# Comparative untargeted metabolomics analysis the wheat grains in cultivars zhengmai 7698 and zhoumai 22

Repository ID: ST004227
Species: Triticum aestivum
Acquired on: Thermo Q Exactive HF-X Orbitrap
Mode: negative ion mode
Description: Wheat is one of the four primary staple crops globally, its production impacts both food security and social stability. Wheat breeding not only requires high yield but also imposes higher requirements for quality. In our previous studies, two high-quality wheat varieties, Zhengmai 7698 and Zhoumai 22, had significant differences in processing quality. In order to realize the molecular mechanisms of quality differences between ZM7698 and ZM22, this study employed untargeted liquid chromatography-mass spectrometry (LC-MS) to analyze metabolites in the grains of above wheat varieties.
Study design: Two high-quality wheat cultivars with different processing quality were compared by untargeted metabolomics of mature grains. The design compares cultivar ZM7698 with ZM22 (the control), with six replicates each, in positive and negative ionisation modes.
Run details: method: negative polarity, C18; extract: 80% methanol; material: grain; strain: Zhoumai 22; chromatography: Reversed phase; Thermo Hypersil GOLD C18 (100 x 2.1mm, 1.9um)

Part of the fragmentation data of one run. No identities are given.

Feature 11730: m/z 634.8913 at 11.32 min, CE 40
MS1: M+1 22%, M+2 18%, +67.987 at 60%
'130.984','17'
'157.116','16'
'158.979','30'
'300.977','100'
'301.018','32'
'577.003','20'

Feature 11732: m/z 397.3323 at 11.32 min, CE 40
'67.956','4'
'72.992','21'
'90.933','21'
'109.084','5'
'146.922','23'
'192.928','28'
'200.768','6'
'283.267','18'
'300.975','20'
'301.016','11'
'319.795','5'
'339.242','7'
'341.256','35'
'351.323','5'
'369.250','44'
'397.330','100'

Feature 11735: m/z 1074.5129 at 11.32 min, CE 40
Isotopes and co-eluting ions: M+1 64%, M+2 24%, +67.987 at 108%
'90.120','16'
'94.124','19'
'112.985','33'
'187.886','18'
'257.887','18'
'300.966','61'
'301.010','100'
'313.214','22'
'374.969','21'
'710.258','53'
'840.438','18'
'841.432','19'

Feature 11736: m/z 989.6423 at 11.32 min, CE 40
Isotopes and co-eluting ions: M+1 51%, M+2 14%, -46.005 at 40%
'121.154','33'
'300.892','33'
'300.955','75'
'301.010','100'
'459.372','34'
'521.965','35'
'613.947','37'
'657.033','43'

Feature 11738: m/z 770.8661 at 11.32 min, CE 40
'126.166','13'
'212.134','13'
'279.236','50'
'280.240','15'
'300.995','100'
'686.470','14'
'710.498','29'

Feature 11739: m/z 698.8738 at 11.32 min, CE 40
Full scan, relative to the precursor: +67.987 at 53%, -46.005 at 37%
'68.994','52'
'70.936','58'
'96.048','48'
'300.980','100'

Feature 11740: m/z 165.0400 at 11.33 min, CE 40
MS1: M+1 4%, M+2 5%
'74.990','7'
'91.021','3'
'93.000','2'
'136.931','8'
'149.009','100'
'149.037','1'
'165.040','30'

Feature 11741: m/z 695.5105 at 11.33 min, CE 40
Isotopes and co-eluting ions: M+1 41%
'78.958','68'
'108.867','9'
'115.920','13'
'152.995','65'
'167.956','9'
'215.228','77'
'215.254','41'
'279.233','100'
'300.973','23'
'301.013','21'
'415.226','49'
'433.244','16'

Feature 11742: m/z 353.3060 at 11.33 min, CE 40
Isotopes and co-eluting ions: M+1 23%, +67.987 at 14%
'76.950','1'
'96.959','3'
'120.954','3'
'120.962','5'
'148.948','2'
'148.959','11'
'150.042','1'
'158.979','3'
'174.957','2'
'216.942','9'
'284.934','2'
'285.276','3'
'301.003','7'
'307.301','35'
'309.285','3'
'353.306','100'

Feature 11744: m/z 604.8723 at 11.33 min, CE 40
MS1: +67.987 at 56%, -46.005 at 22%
'60.933','9'
'149.901','13'
'285.019','14'
'300.977','100'
'301.020','24'
'460.059','12'

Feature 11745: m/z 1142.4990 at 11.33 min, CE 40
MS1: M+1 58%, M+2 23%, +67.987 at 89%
'112.985','51'
'184.153','25'
'284.937','21'
'300.966','77'
'301.011','100'
'321.226','25'
'710.884','38'

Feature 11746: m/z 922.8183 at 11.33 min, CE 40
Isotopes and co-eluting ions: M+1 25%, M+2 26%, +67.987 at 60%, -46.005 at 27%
'75.027','13'
'81.003','15'
'90.888','16'
'99.126','15'
'119.130','13'
'159.046','14'
'301.001','100'
'524.199','14'
'710.672','33'

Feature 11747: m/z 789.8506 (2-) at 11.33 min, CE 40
'176.498','44'
'221.659','97'
'221.680','85'
'300.983','100'
'367.009','45'
'403.579','53'
'717.683','47'

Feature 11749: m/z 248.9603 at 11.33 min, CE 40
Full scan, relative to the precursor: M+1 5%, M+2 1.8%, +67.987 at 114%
'112.961','1'
'112.984','100'
'180.973','4'

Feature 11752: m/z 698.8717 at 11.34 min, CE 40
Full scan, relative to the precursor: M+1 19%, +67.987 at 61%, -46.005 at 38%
'57.716','15'
'62.489','26'
'62.492','20'
'75.119','14'
'150.745','18'
'269.457','16'
'301.001','100'
'336.146','22'
'371.665','16'

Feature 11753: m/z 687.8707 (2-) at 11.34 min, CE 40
'105.198','19'
'110.663','17'
'136.248','17'
'159.293','20'
'207.461','19'
'291.689','19'
'300.975','100'
'301.017','37'
'311.115','21'
'484.762','20'
'710.265','19'
'831.381','20'
'970.333','20'

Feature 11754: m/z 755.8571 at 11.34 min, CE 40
'78.958','43'
'300.969','100'
'301.010','97'
'346.147','40'
'518.495','37'

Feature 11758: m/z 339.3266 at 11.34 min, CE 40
'120.839','3'
'134.976','5'
'148.190','4'
'183.012','8'
'202.966','3'
'211.004','4'
'236.099','3'
'271.231','5'
'298.995','6'
'300.990','8'
'339.327','100'

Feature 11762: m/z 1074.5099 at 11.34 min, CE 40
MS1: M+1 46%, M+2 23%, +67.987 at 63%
'112.985','35'
'249.937','15'
'300.976','100'
'301.018','33'
'374.233','17'
'377.126','20'
'447.969','17'
'472.825','17'
'710.097','31'
'710.225','27'
'778.135','17'

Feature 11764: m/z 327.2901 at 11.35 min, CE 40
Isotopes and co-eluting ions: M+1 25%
'102.948','14'
'123.906','4'
'146.939','18'
'190.930','12'
'281.284','44'
'301.002','20'
'327.291','100'

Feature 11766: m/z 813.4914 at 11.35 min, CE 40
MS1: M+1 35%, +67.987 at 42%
'196.859','17'
'231.269','17'
'301.000','100'
'499.496','18'
'529.639','19'
'541.825','17'
'610.933','19'

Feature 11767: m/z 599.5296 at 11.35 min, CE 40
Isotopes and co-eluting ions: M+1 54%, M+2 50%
'102.874','25'
'128.125','30'
'152.996','39'
'189.040','30'
'300.972','100'
'301.016','62'

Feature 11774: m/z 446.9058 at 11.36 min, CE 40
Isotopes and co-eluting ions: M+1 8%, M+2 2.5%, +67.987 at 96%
'118.965','3'
'146.960','43'
'160.977','1'
'174.910','1'
'174.932','3'
'174.955','100'
'174.977','1'
'174.993','1'
'242.904','1'
'242.918','2'
'242.943','47'
'301.005','2'
'310.930','7'

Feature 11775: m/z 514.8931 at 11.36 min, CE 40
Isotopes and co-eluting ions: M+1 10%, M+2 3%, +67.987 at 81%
'118.967','3'
'146.960','45'
'160.978','2'
'174.930','3'
'174.955','100'
'242.917','2'
'242.943','51'
'300.985','2'
'310.931','16'
'378.925','2'

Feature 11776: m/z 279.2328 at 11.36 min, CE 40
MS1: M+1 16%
'120.962','1'
'148.958','1'
'164.928','1'
'190.994','1'
'218.989','1'
'238.995','1'
'259.003','1'
'279.233','100'

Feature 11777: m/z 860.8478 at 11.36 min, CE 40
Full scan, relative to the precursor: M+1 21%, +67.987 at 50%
'300.978','100'
'426.382','24'
'428.733','27'
'618.477','27'
'775.651','26'

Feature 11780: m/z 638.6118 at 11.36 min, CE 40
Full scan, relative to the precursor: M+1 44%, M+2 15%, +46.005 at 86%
'70.956','12'
'250.222','12'
'267.235','15'
'300.985','38'
'339.330','24'
'359.258','11'
'382.371','27'
'394.373','22'
'510.530','12'
'638.611','100'

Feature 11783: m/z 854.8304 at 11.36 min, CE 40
'62.443','15'
'62.446','12'
'80.121','9'
'113.541','9'
'184.445','11'
'197.546','10'
'213.744','100'
'213.770','66'
'300.995','43'

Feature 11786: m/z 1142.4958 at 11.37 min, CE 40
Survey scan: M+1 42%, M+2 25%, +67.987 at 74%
'112.985','48'
'152.169','28'
'156.199','25'
'238.051','29'
'297.880','29'
'300.998','100'
'417.830','31'
'775.866','32'
'1074.693','30'

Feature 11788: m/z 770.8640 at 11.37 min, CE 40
'279.236','21'
'280.241','10'
'284.860','9'
'300.984','100'
'337.397','9'
'713.026','32'
'713.161','12'
'713.779','10'
